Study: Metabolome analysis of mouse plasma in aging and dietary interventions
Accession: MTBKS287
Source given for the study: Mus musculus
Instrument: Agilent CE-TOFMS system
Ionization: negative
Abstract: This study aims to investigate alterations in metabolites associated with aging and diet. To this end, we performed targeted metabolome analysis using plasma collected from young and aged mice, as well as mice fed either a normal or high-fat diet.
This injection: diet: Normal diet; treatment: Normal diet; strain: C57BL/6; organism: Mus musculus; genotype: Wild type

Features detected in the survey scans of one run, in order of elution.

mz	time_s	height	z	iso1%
124.035	1023	1.6e3	-	-
59.762	1024	1.2e4	-	-
58.776	1024	4.3e3	-	-
122.052	1024	2.9e3	-	-
61.149	1024	2.6e3	-	-
121.310	1024	2.2e3	-	-
118.180	1024	2.2e3	-	-
121.509	1024	1.9e3	-	-
119.988	1025	6.7e3	-	-
75.983	1025	1.5e3	-	-
118.610	1026	1.9e3	-	-
60.813	1027	3.0e3	-	-
666.025	1027	1.7e3	-	-
119.969	1028	7.2e3	-	-
194.984	1028	1.6e3	-	-
94.992	1028	1.5e3	-	-
233.069	1029	4.9e3	-	-
60.899	1029	2.8e3	-	-
231.209	1029	2.5e3	-	-
61.537	1029	1.7e3	-	-
120.447	1029	4.5e3	-	-
118.717	1029	1.8e3	-	-
60.166	1030	7.0e3	-	-
92.162	1030	4.4e3	-	-
134.047	1030	2.2e3	-	-
118.971	1030	1.9e3	-	-
119.771	1032	1.0e4	-	-
118.110	1033	2.0e3	-	-
247.065	1033	1.5e3	-	-
121.740	1033	1.5e3	-	-
61.628	1033	1.6e3	-	-
120.479	1034	4.4e3	-	-
58.705	1034	4.2e3	-	-
118.148	1034	2.3e3	-	-
61.208	1035	2.3e3	-	-
118.927	1035	1.9e3	-	-
124.040	1035	1.5e3	-	-
61.263	1036	2.2e3	-	-
118.072	1036	2.1e3	-	-
123.992	1037	1.8e3	-	-
118.806	1037	1.7e3	-	-
61.518	1038	1.8e3	-	-
59.630	1039	1.6e4	-	-
58.968	1039	4.4e3	-	-
60.854	1039	2.9e3	-	-
120.920	1039	2.7e3	-	-
119.803	1039	1.0e4	-	-
58.972	1039	4.7e3	-	-
121.663	1039	1.6e3	-	-
89.024	1040	1.9e3	-	-
118.673	1040	1.9e3	-	-
60.184	1041	6.9e3	-	-
137.048	1041	1.7e3	-	-
194.984	1041	1.6e3	-	-
118.300	1042	2.2e3	-	-
118.553	1042	2.1e3	-	-
117.983	1042	2.0e3	-	-
60.257	1043	6.1e3	-	-
118.338	1043	2.0e3	-	-
61.482	1043	1.9e3	-	-
59.979	1043	1.4e4	-	-
121.304	1043	2.2e3	-	-
118.268	1043	2.2e3	-	-
120.555	1044	4.1e3	-	-
61.090	1044	3.3e3	-	-
60.809	1044	3.1e3	-	-
60.791	1044	2.9e3	-	-
118.654	1044	2.0e3	-	-
124.038	1045	1.7e3	-	-
60.700	1046	3.4e3	-	-
123.986	1046	1.9e3	-	-
92.498	1046	1.8e3	-	-
60.113	1047	9.2e3	-	-
61.427	1047	2.0e3	-	-
118.604	1047	2.0e3	-	-
106.022	1047	1.7e3	-	-
118.857	1047	1.7e3	-	-
118.635	1048	1.8e3	-	-
120.485	1049	4.4e3	-	-
60.510	1049	4.2e3	-	-
92.347	1050	2.4e3	-	-
61.765	1050	1.5e3	-	-
92.147	1051	8.5e3	-	-
60.225	1051	6.3e3	-	-
134.048	1051	2.1e3	-	-
92.191	1051	4.5e3	-	-
94.015	1051	4.0e3	-	-
58.634	1052	3.8e3	-	-
92.133	1053	8.2e3	-	-
60.257	1053	5.6e3	-	-
144.996	1053	1.6e3	-	-
96.974	1053	1.5e3	-	-
120.338	1054	5.7e3	-	-
194.989	1054	1.6e3	-	-
60.184	1055	7.0e3	-	-
60.433	1055	4.6e3	-	-
118.933	1055	2.1e3	-	-
61.811	1055	1.5e3	-	-
60.202	1056	6.5e3	-	-
120.550	1056	4.1e3	-	-
121.137	1057	3.1e3	-	-
119.988	1057	6.8e3	-	-
118.325	1057	2.1e3	-	-
59.820	1058	1.1e4	-	-
60.456	1058	4.3e3	-	-
118.635	1058	1.9e3	-	-
61.674	1058	1.6e3	-	-
120.588	1059	3.8e3	-	-
61.409	1059	1.9e3	-	-
120.709	1059	3.3e3	-	-
92.270	1059	3.3e3	-	-
118.515	1059	2.1e3	-	-
73.030	1059	1.5e3	-	-
119.771	1060	1.1e4	-	-
696.029	1060	1.6e3	-	-
91.038	1061	3.4e3	-	-
77.023	1061	2.1e3	-	-
58.847	1061	4.5e3	-	-
61.090	1061	3.2e3	-	-
118.857	1061	1.8e3	-	-
61.587	1061	1.7e3	-	-
61.637	1061	1.6e3	-	-
61.445	1062	1.9e3	-	-
61.792	1062	1.5e3	-	-
120.325	1063	5.7e3	-	-
62.028	1063	2.5e3	-	-
118.806	1063	1.8e3	-	-
92.191	1065	3.9e3	-	-
60.184	1065	7.3e3	-	-
119.962	1066	7.4e3	-	-
118.110	1066	2.2e3	-	-
118.053	1066	2.0e3	-	-
77.995	1067	2.9e3	-	-
194.984	1067	1.9e3	-	-
59.608	1067	1.6e4	-	-
59.983	1067	1.4e4	-	-
59.979	1068	1.3e4	-	-
60.532	1068	4.2e3	-	-
682.023	1068	1.9e3	-	-
121.766	1069	1.7e3	-	-
120.173	1070	8.1e3	-	-
106.021	1070	1.8e3	-	-
124.040	1070	1.6e3	-	-
58.972	1071	4.5e3	-	-
121.612	1071	1.8e3	-	-
58.910	1072	4.5e3	-	-
118.426	1072	2.1e3	-	-
118.325	1072	2.1e3	-	-
118.540	1072	1.9e3	-	-
60.772	1073	3.0e3	-	-
61.286	1073	2.2e3	-	-
92.459	1073	1.9e3	-	-
118.743	1073	1.9e3	-	-
194.989	1073	1.5e3	-	-
60.130	1073	8.8e3	-	-
118.572	1073	2.0e3	-	-
58.812	1074	4.6e3	-	-
60.550	1074	4.2e3	-	-
96.970	1074	1.6e3	-	-
61.893	1074	1.5e3	-	-
120.236	1075	6.3e3	-	-
118.388	1075	2.2e3	-	-
75.980	1075	1.9e3	-	-
137.048	1075	1.8e3	-	-
61.696	1075	1.7e3	-	-
91.034	1075	1.6e3	-	-
92.132	1075	8.5e3	-	-
60.166	1075	7.1e3	-	-
92.162	1075	4.8e3	-	-
118.959	1077	1.9e3	-	-
119.975	1077	7.0e3	-	-
137.044	1077	1.8e3	-	-
121.266	1078	2.4e3	-	-
60.790	1080	3.0e3	-	-
61.127	1081	2.8e3	-	-
92.162	1081	7.3e3	-	-
121.484	1081	2.0e3	-	-
120.441	1082	4.6e3	-	-
157.125	1083	2.1e3	-	-
121.246	1083	2.4e3	-	-
61.765	1083	1.5e3	-	-
59.979	1084	1.3e4	-	-
120.933	1084	2.7e3	-	-
123.990	1084	1.9e3	-	-
121.176	1085	2.5e3	-	-
58.723	1086	4.4e3	-	-
62.028	1086	2.5e3	-	-
58.678	1087	4.0e3	-	-
120.173	1087	8.3e3	-	-
58.892	1087	4.4e3	-	-
121.862	1087	1.5e3	-	-
58.967	1088	4.5e3	-	-
60.700	1088	3.4e3	-	-
118.274	1089	2.4e3	-	-
121.791	1089	1.7e3	-	-
120.575	1090	4.0e3	-	-
118.324	1090	2.1e3	-	-
58.941	1090	4.5e3	-	-
58.633	1090	3.8e3	-	-
118.736	1090	1.7e3	-	-
